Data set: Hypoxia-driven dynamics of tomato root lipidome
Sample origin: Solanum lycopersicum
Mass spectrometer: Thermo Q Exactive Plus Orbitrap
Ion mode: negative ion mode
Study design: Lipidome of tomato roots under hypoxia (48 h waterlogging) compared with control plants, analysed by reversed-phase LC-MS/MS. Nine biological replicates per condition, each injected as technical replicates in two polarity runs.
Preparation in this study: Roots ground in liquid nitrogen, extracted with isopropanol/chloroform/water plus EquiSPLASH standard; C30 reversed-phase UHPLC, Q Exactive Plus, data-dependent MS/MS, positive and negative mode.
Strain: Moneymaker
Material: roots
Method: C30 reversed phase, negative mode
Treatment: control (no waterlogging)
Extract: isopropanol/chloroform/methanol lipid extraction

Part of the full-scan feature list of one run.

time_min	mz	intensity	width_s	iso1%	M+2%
12.63	786.5734	1.2e5	7	35	19
12.63	158.9690	7.8e4	10	-	-
12.63	160.9344	7.0e4	12	-	-
12.65	115.9150	7.1e4	13	-	-
12.67	772.5135	5.0e5	9	46	14
12.67	259.9005	1.9e5	12	9	-
12.67	160.9173	1.6e5	18	-	-
12.67	131.9144	1.6e5	19	13	-
12.67	130.9277	1.6e5	12	-	-
12.67	764.5228	1.5e5	12	47	16
12.67	213.9101	1.1e5	14	-	-
12.67	114.9885	9.8e4	23	-	-
12.67	118.9351	8.9e4	21	-	-
12.67	173.9253	6.7e4	31	-	-
12.68	142.9278	3.7e5	20	-	-
12.68	101.9323	2.7e5	19	-	-
12.68	114.9327	2.6e5	11	-	-
12.68	118.9228	2.2e5	17	-	-
12.68	683.4658	1.7e5	14	42	14
12.68	136.8904	1.2e5	8	-	-
12.68	739.5407	1.0e5	9	-	-
12.69	113.9248	5.2e5	7	-	-
12.69	189.9203	4.4e5	19	-	-
12.69	133.9223	4.1e5	6	10	-
12.69	160.9728	3.9e5	19	-	-
12.69	200.8582	3.3e5	12	-	-
12.69	117.9177	3.3e5	11	-	-
12.69	145.9300	2.1e5	18	-	-
12.69	113.0235	1.8e5	3	-	-
12.69	256.9062	1.0e5	12	-	-
12.69	134.9205	9.9e4	15	-	-
12.69	199.8503	9.1e4	12	-	-
12.69	336.8556	6.5e4	12	-	-
12.70	752.5237	4.8e5	8	49	13
12.70	159.9778	4.2e5	19	-	-
12.70	149.9357	4.2e5	11	-	-
12.70	134.8934	3.3e5	5	-	-
12.70	145.0494	1.6e5	16	11	-
12.70	201.8583	7.7e4	12	-	-
12.70	158.9816	7.0e4	4	-	-
12.70	101.9227	6.5e4	9	-	-
12.71	784.5136	2.3e5	8	47	-
12.71	793.5143	1.9e5	7	57	20
12.71	146.9206	1.6e5	16	-	-
12.71	112.9804	1.5e5	10	-	-
12.71	147.9200	9.4e4	158	-	-
12.71	219.8781	8.0e4	66	-	-
12.71	112.9894	7.0e4	20	-	-
12.71	158.9089	6.9e4	10	-	-
12.72	112.9452	1.3e5	5	-	-
12.72	102.9305	7.1e4	22	-	-
12.76	146.9222	1.4e5	37	-	-
12.76	113.0224	9.5e4	3	-	-
12.77	116.9196	4.2e5	2	-	-
12.77	764.5458	1.5e5	14	-	-
12.78	112.9461	7.6e4	3	-	-
12.79	116.9195	3.6e5	3	-	-
12.81	113.0234	9.4e4	3	-	-
12.82	113.9248	1.7e5	9	-	-
12.82	951.4899	7.1e4	18	71	28
12.87	103.0386	1.1e5	34	-	-
12.87	113.0233	8.8e4	3	-	-
12.88	149.9357	3.1e5	7	-	-
12.88	145.0494	1.4e5	13	-	-
12.91	475.3792	8.6e4	15	34	-
12.91	765.5494	7.2e4	14	-	-
12.96	805.5697	4.2e5	17	-	-
12.97	742.5394	7.6e4	8	-	-
13.01	100.9322	4.4e5	3	-	-
13.04	689.4954	1.2e5	13	-	-
13.08	688.4919	4.8e5	8	-	-
13.08	767.5312	8.6e4	7	-	-
13.09	797.5421	1.1e5	8	54	15
13.11	103.0386	9.1e4	8	-	-
13.11	112.9804	7.3e4	8	-	-
13.11	112.9808	6.7e4	3	-	-
13.14	112.9807	1.0e5	3	-	-
13.15	146.9224	1.4e5	25	-	-
13.15	113.0228	1.2e5	2	-	-
13.15	112.9800	9.1e4	2	-	-
13.16	112.9461	9.2e4	7	-	-
13.18	790.5608	2.5e5	10	44	15
13.20	149.9357	3.8e5	17	4	-
13.20	529.5307	7.8e4	9	-	-
13.21	642.5200	1.2e5	16	-	-
13.21	112.9463	8.7e4	8	-	-
13.22	397.3687	1.3e5	9	-	-
13.22	592.5286	1.3e5	10	35	9
13.23	574.5323	4.6e5	11	-	-
13.23	113.9248	2.2e5	12	-	-
13.23	113.0233	1.3e5	6	-	-
13.23	112.9805	1.1e5	13	-	-
13.23	687.5216	7.1e4	9	-	-
13.24	688.5111	7.6e4	8	-	-
13.25	987.6261	1.4e5	10	61	-
13.25	600.5211	1.0e5	9	40	-
13.25	112.9450	9.8e4	12	-	-
13.26	112.9800	1.2e5	9	-	-
13.27	112.9874	7.9e4	15	-	-
13.29	149.9357	3.9e5	15	-	-
13.29	717.4716	2.0e5	15	46	11
13.29	226.9780	9.4e4	12	-	-
13.29	797.6044	4.2e5	17	48	-
13.29	117.9349	3.8e5	31	-	-
13.29	113.9875	3.3e5	24	-	-
13.29	113.9248	2.4e5	3	-	-
13.29	113.0227	1.4e5	5	-	-
13.29	130.9277	1.0e5	29	-	-
13.29	812.5451	9.4e4	13	-	-
13.29	786.5725	7.3e4	6	40	-
13.32	113.9248	2.6e5	5	-	-
13.32	145.0494	1.6e5	40	-	-
13.32	258.9007	1.5e5	16	-	-
13.32	112.9809	1.2e5	5	-	-
13.32	160.9173	8.7e4	23	-	-
13.33	117.9177	1.8e5	22	-	-
13.33	580.4946	1.3e5	7	36	-
13.34	101.9323	1.4e5	18	8	-
13.38	118.9228	1.1e5	25	-	-
13.38	216.8790	7.1e4	21	-	-
13.39	134.8934	2.5e5	18	-	-
13.40	113.9248	2.3e5	3	-	-
13.42	814.4337	2.1e5	16	-	-
13.42	807.5300	1.3e5	6	41	16
13.42	112.9803	7.0e4	6	-	-
13.45	136.8904	8.8e4	19	-	-
13.48	598.5050	6.6e4	14	57	-
13.49	854.5921	1.3e5	11	-	-
13.49	118.9254	8.6e4	34	-	-
13.49	219.8781	7.9e4	19	-	-
13.51	863.4373	1.0e5	20	-	-
13.52	113.9248	2.6e5	11	-	-
13.52	855.5951	6.9e4	16	33	-
13.54	815.4359	1.3e5	16	-	-
13.62	117.9349	2.8e5	4	-	-
13.62	112.9800	7.1e4	5	-	-
13.64	112.9803	8.3e4	4	-	-
13.66	117.9349	2.5e5	8	-	-
13.67	702.5081	6.5e4	13	-	-
13.67	113.0228	1.2e5	2	-	-
13.69	747.5184	4.8e5	15	45	-
13.70	146.9222	1.4e5	27	-	-
13.70	113.0230	1.0e5	4	-	-
13.75	773.5340	2.3e5	16	49	13
13.78	861.5499	3.8e5	8	49	16
13.79	975.6261	2.5e5	14	57	23
13.79	112.9801	1.1e5	11	-	-
13.80	113.9248	2.0e5	3	-	-
13.80	801.5483	1.4e5	18	-	-
13.80	248.9602	7.6e4	11	-	-
13.84	800.5450	2.8e5	18	-	-
13.84	113.0233	1.2e5	6	-	-
13.87	149.9357	4.2e5	35	-	-
13.87	100.9245	1.5e5	7	-	-
13.87	987.6262	1.0e5	7	60	19
13.88	113.9248	3.2e5	10	-	-
13.88	130.9277	1.3e5	15	-	-
13.89	113.0227	1.3e5	3	-	-
13.91	804.5764	7.2e4	13	-	-
13.93	112.9801	1.3e5	12	-	-
13.94	849.5499	2.9e5	8	50	14
13.94	117.9177	2.0e5	12	-	-
13.94	844.5981	1.8e5	11	-	-
13.98	112.9802	1.5e5	7	-	-
13.98	708.5460	8.9e4	8	-	-
13.99	443.3531	2.3e5	11	29	8
13.99	837.5734	1.5e5	6	53	17
13.99	112.9450	1.4e5	12	-	-
14.01	117.9349	5.5e5	11	-	-
14.01	113.0231	1.8e5	4	-	-
14.01	158.9896	8.9e4	12	-	-
14.02	766.5394	3.7e5	7	51	14
14.02	142.9278	3.3e5	16	-	-
14.02	112.9803	1.5e5	11	-	-
14.03	113.9875	4.8e5	22	-	-
14.03	786.5292	4.3e5	9	51	15
14.03	133.9223	3.6e5	18	11	-
14.03	226.9780	2.8e5	9	-	-
14.03	130.9277	1.5e5	12	-	-
14.03	256.9061	6.9e4	7	-	-
14.04	160.9728	3.2e5	24	-	-
14.04	685.4815	2.8e5	19	52	12
14.04	200.8582	2.2e5	15	-	-
14.04	259.9006	1.6e5	9	-	-
14.04	112.9805	1.5e5	14	-	-
14.04	146.9206	1.4e5	13	-	-
14.04	213.9101	1.2e5	14	13	-
14.04	158.9812	6.8e4	13	-	-
14.06	303.8984	8.7e4	9	27	-
14.06	158.9896	8.2e4	14	-	-
14.06	199.8503	7.5e4	11	21	-
14.07	112.9454	1.4e5	10	-	-
14.07	158.9674	7.2e4	14	-	-
14.07	697.4815	6.5e4	12	37	-
14.08	113.9248	4.1e5	13	-	-
14.08	117.9177	2.6e5	10	-	-
14.08	114.9327	2.5e5	28	-	-
14.08	726.4983	6.4e4	14	-	-
14.12	134.8937	2.6e5	2	-	-
14.17	117.9352	3.6e5	4	-	-
14.20	113.0231	1.4e5	7	-	-
14.22	134.8933	3.8e5	6	-	-
14.22	113.0221	9.2e4	3	-	-
14.23	113.9248	2.9e5	3	-	-
14.23	136.8904	1.2e5	22	-	-
14.23	877.4527	6.6e4	13	67	-
14.23	612.5208	6.4e4	9	42	-
14.24	828.4488	7.5e4	11	-	-
14.28	134.8934	3.1e5	8	-	-
14.30	954.6591	1.0e5	13	74	-
14.33	149.9357	4.4e5	15	-	-
14.33	567.3820	1.8e5	12	34	30
14.33	773.5337	1.3e5	9	49	11
14.34	112.9799	1.3e5	8	-	-
14.35	702.5081	1.9e5	7	44	15
14.35	778.5604	1.2e5	9	42	-
14.36	130.9277	1.4e5	13	-	-
14.37	303.8983	7.4e4	11	-	-
14.38	113.9248	3.2e5	7	-	-
14.38	112.9803	1.5e5	10	-	-
14.40	113.0222	1.3e5	3	-	-
14.40	937.6108	6.5e4	7	-	-
14.41	582.5103	8.0e4	14	41	-
14.42	761.5338	2.3e5	11	43	-
14.42	113.9875	4.7e5	6	-	-
14.44	754.5394	5.0e5	10	50	14
14.44	867.5455	7.9e4	7	42	-
14.45	112.9444	1.2e5	11	-	-
14.46	113.0230	1.7e5	11	-	-
14.47	411.3843	3.0e5	11	26	-
14.49	113.0238	1.1e5	5	-	-
14.50	843.5953	1.2e5	13	-	-
14.52	116.9196	5.0e5	2	-	-
14.53	842.5917	2.0e5	13	-	-
14.53	173.9253	6.8e4	64	-	-
14.54	248.9602	1.8e5	15	-	-
14.54	601.3433	1.8e5	13	33	60
14.54	112.9801	1.6e5	11	-	-
14.58	113.0238	1.2e5	3	-	-
14.61	113.9248	2.7e5	3	-	-
14.61	825.5737	2.2e5	12	54	17
14.63	963.6261	2.5e5	14	61	22
14.63	100.9245	1.4e5	14	-	-
14.64	863.5651	6.9e4	7	45	-
14.66	113.9875	5.3e5	34	-	-
14.66	788.5464	6.4e4	7	37	-
14.67	149.9357	4.2e5	12	-	-
14.67	587.4682	2.8e5	12	-	-
14.67	112.9455	1.6e5	7	-	-
14.68	112.9804	1.8e5	19	-	-
14.70	114.9327	2.4e5	11	-	-
14.70	112.9458	1.6e5	6	-	-
14.71	588.4714	1.3e5	9	19	-
14.71	146.9222	1.2e5	13	-	-
14.71	137.0232	7.6e4	131	-	-
14.71	158.9674	7.2e4	11	-	-
14.73	113.9248	4.0e5	7	-	-
14.73	594.3542	1.8e5	13	-	-
14.73	113.0234	1.7e5	3	-	-
14.73	158.9896	9.1e4	36	-	-
14.76	113.0221	1.1e5	3	-	-
14.76	479.3740	9.1e4	11	32	-
14.77	435.3752	2.6e5	9	-	-
14.78	549.3679	7.6e4	11	-	-
14.79	593.3515	3.7e5	13	-	-
14.79	117.9177	3.1e5	14	-	-
14.79	112.9802	1.9e5	7	-	-
14.79	989.6421	1.2e5	14	-	-
14.79	115.9150	7.5e4	14	-	-
14.80	130.9277	1.7e5	13	-	-
14.81	112.9802	1.9e5	15	-	-
14.81	113.0230	1.8e5	10	-	-
14.81	342.8549	7.9e4	29	-	-
14.82	112.9450	1.6e5	7	-	-
14.82	158.9823	6.8e4	3	-	-
14.82	990.6450	6.7e4	13	35	-
14.83	113.9248	5.5e5	6	-	-
14.83	117.9238	1.0e5	25	-	-
14.84	114.9327	3.0e5	8	-	-
14.84	145.9300	2.4e5	24	-	-
14.84	115.9589	8.3e4	12	-	-
14.86	100.9245	2.5e5	5	-	-
14.86	144.9162	7.6e4	10	-	-
14.86	101.9400	7.6e4	24	-	-
14.87	149.9357	4.2e5	33	-	-
14.87	213.9101	1.9e5	19	-	-
14.87	690.5084	1.0e5	11	37	-
14.87	102.9305	9.9e4	13	-	-
14.88	133.9223	4.8e5	24	11	-
14.88	812.5450	4.0e5	11	52	-
14.88	131.9143	1.9e5	21	14	-
14.88	199.8503	1.6e5	12	-	-
14.88	158.9674	8.8e4	15	-	-
14.88	336.8556	8.2e4	10	-	-
14.88	101.9226	7.8e4	16	-	-
14.88	159.0377	6.4e4	12	-	-
14.90	226.9780	5.4e5	22	-	-
14.90	200.8582	4.8e5	11	-	-
14.90	160.9728	4.1e5	23	4	-
14.90	101.9323	3.3e5	22	-	-
14.90	134.8934	3.3e5	10	-	-
14.90	130.9277	2.1e5	10	-	-
14.90	103.0386	1.2e5	123	-	-
14.90	210.9158	1.0e5	19	-	-
14.90	260.8989	8.6e4	9	-	-
14.90	158.9092	7.5e4	4	-	-
14.90	160.9900	6.8e4	13	-	-
14.91	142.9278	5.5e5	22	-	-
14.91	114.9327	3.1e5	4	-	-
14.91	160.9173	2.6e5	18	-	-
14.91	303.8984	1.9e5	12	27	8
14.91	134.9205	1.3e5	23	-	-
14.91	136.8904	1.0e5	12	-	-
14.91	274.8958	9.1e4	11	-	-
14.91	417.8758	6.9e4	10	-	-
14.91	115.9227	6.7e4	22	-	-
14.93	259.9006	2.9e5	11	9	-
14.93	256.9062	1.5e5	10	-	-
14.93	160.9782	1.4e5	23	-	-
14.93	118.9351	1.1e5	19	-	-
14.93	115.9236	8.6e4	22	-	-
14.93	198.8637	6.6e4	9	-	-
14.94	118.9228	3.7e5	21	-	-
14.94	749.5338	2.5e5	9	49	13
14.94	201.8583	1.1e5	12	-	-
14.94	160.9344	9.0e4	19	-	-
14.94	115.9601	8.4e4	12	-	-
14.94	159.0399	7.9e4	14	-	-
14.94	158.9678	7.5e4	14	-	-
14.94	333.8559	7.1e4	10	-	-
14.94	190.9203	7.0e4	24	-	-
14.96	115.8794	6.9e4	3	-	-
15.00	117.9177	2.0e5	16	-	-
15.01	113.9248	4.1e5	5	-	-
15.01	113.0232	1.7e5	7	-	-
15.04	113.0234	1.7e5	2	-	-
15.04	793.5794	7.8e4	14	-	-
15.05	112.9801	1.7e5	14	-	-
15.05	755.5427	7.1e4	13	-	-
15.08	113.9875	4.5e5	11	-	-
15.08	792.5763	1.9e5	14	-	-
15.08	754.5392	1.4e5	14	-	-
15.11	146.9222	1.5e5	13	-	-
15.11	112.9458	1.5e5	16	-	-
15.12	116.9195	5.1e5	3	-	-
15.12	742.5396	3.9e5	20	48	-
15.12	951.6257	7.5e4	6	46	-
15.13	158.9897	8.0e4	20	-	-
15.14	833.6012	9.6e4	14	-	-
15.17	856.6075	2.4e5	14	51	20
15.18	113.0226	1.5e5	2	-	-
15.19	116.9196	4.0e5	2	-	-
15.19	652.5135	9.1e4	12	41	-
15.19	130.9277	8.2e4	3	-	-
15.20	112.9457	1.4e5	2	-	-
15.20	814.5616	9.7e4	16	65	-
15.21	989.6419	2.1e5	12	56	21
15.21	813.5749	1.7e5	12	-	-
15.23	113.0228	1.7e5	3	-	-
15.24	112.9803	1.5e5	13	-	-
15.24	584.5260	1.0e5	12	-	-
15.24	103.0386	9.8e4	3	-	-
15.26	112.9450	1.4e5	5	-	-
15.26	158.9896	7.5e4	6	-	-
15.28	100.9245	1.3e5	8	-	-
15.29	113.0226	1.5e5	2	-	-
15.32	130.9277	1.5e5	8	-	-
15.33	248.9602	2.1e5	26	-	-
15.33	623.5045	1.9e5	7	41	10
15.33	146.9222	1.2e5	13	-	-
15.33	148.9177	8.5e4	218	-	-
15.33	158.9672	7.4e4	7	-	-
15.33	863.5653	7.3e4	10	47	-
15.36	158.9807	7.6e4	15	-	-
15.37	294.9503	7.3e4	20	-	-
15.39	261.9141	8.4e4	16	-	-
15.40	113.9249	4.2e5	4	-	-
15.41	149.9357	4.5e5	11	-	-
15.41	130.9277	2.1e5	9	-	-
15.41	113.0229	1.8e5	8	-	-
15.41	342.8549	1.5e5	17	-	-
15.41	341.8573	1.3e5	16	-	-
15.41	115.9602	7.6e4	7	-	-
15.42	134.8936	4.9e5	4	-	-
15.42	147.9200	9.7e4	62	-	-
15.42	115.9150	7.9e4	12	-	-
15.42	115.8797	6.8e4	4	-	-
15.43	112.9804	1.5e5	17	-	-
15.43	159.0379	7.7e4	11	-	-
15.43	158.9099	7.5e4	10	-	-
15.44	113.9248	5.2e5	6	-	-
15.44	201.8583	2.1e5	11	-	-
15.46	259.9006	4.5e5	12	-	-
15.46	160.9728	4.0e5	12	-	-
15.46	274.8958	1.5e5	12	23	-
15.46	260.8989	1.4e5	10	-	-
15.46	158.9816	8.5e4	11	-	-
15.46	135.8935	7.5e4	14	-	-
15.47	101.9323	3.1e5	19	-	-
15.48	112.9446	1.4e5	6	-	-
